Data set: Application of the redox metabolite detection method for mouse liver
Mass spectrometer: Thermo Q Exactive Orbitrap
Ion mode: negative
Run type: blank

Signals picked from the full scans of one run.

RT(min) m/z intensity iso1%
14.38 156.943 2.6e5 -
14.38 146.966 9.6e4 -
14.38 223.134 2.6e4 -
14.40 91.022 9.4e5 -
14.40 89.024 2.3e5 -
14.40 235.905 2.8e4 -
14.40 109.041 2.5e4 -
14.43 90.971 2.7e5 -
14.43 151.077 2.5e4 -
14.43 188.955 2.4e4 -
14.50 89.025 2.1e5 -
14.50 172.917 2.7e4 -
14.55 156.943 2.7e5 -
14.55 94.993 1.2e5 -
14.58 94.981 1.8e6 -
14.61 135.971 4.3e5 -
14.63 394.966 6.4e4 13
14.63 159.103 2.5e4 -
14.66 221.182 3.4e4 -
14.71 115.077 3.5e5 -
14.71 129.092 1.5e5 -
14.73 100.986 2.3e5 -
14.73 96.978 6.6e4 -
14.73 288.887 3.9e4 -
14.76 93.019 3.1e4 -
14.76 169.098 2.5e4 -
14.81 91.022 8.9e5 -
14.81 121.030 2.9e5 -
14.81 296.883 3.3e4 -
14.88 140.978 1.4e5 -
14.88 115.004 2.8e4 -
14.88 164.939 2.7e4 -
14.91 127.040 3.0e4 -
14.91 153.092 2.8e4 -
14.98 135.971 4.3e5 3
14.98 235.954 3.0e4 -
15.03 156.943 2.7e5 -
15.06 207.139 2.5e4 -
15.08 103.040 3.6e4 -
15.11 89.024 2.2e5 -
15.11 93.019 4.0e4 -
15.11 71.014 2.7e4 -
15.13 94.981 1.8e6 -
15.13 121.030 2.8e5 -
15.16 143.108 6.3e5 -
15.16 94.993 1.5e5 -
15.16 96.977 6.9e4 -
15.16 241.145 2.8e4 -
15.16 114.020 2.5e4 -
15.18 116.960 3.8e4 -
15.18 238.889 3.3e4 -
15.23 96.978 6.3e4 -
15.31 93.019 3.0e4 -
15.33 133.066 2.6e4 -
15.38 89.024 2.1e5 -
15.38 213.143 2.4e4 -
15.41 112.986 4.6e4 -
15.46 115.076 3.6e5 -
15.46 196.936 3.2e4 -
15.46 294.180 2.9e4 -
15.49 93.035 1.3e5 -
15.49 235.905 2.4e4 -
15.51 169.124 3.0e4 -
15.51 172.917 2.4e4 -
15.54 94.981 1.7e6 -
15.54 90.971 2.3e5 -
15.54 100.986 2.2e5 -
15.54 96.985 2.5e4 -
15.59 94.993 1.7e5 -
15.61 89.024 2.3e5 -
15.64 154.015 3.0e4 -
15.64 288.895 2.5e4 -
15.69 228.205 2.7e4 -
15.71 115.077 3.2e5 -
15.71 96.978 5.7e4 -
15.74 190.919 2.4e4 -
15.86 91.022 8.6e5 -
15.86 135.971 3.9e5 -
15.86 128.035 1.1e5 -
15.86 313.931 4.4e4 -
15.89 115.076 3.3e5 -
15.91 121.030 2.9e5 -
15.96 91.022 8.9e5 -
16.04 100.986 2.1e5 -
16.06 96.978 7.0e4 -
16.06 223.134 2.4e4 -
16.16 90.971 2.3e5 -
16.21 115.077 3.5e5 -
16.21 201.113 2.4e4 -
16.24 135.971 3.8e5 -
16.24 123.902 3.0e4 -
16.29 115.076 3.1e5 -
16.31 89.024 2.0e5 -
16.31 294.180 3.1e4 -
16.34 111.045 2.5e4 -
16.37 121.030 2.4e5 -
16.37 96.977 6.7e4 -
16.44 167.038 2.9e4 -
16.47 89.024 2.2e5 -
16.47 94.993 2.1e5 -
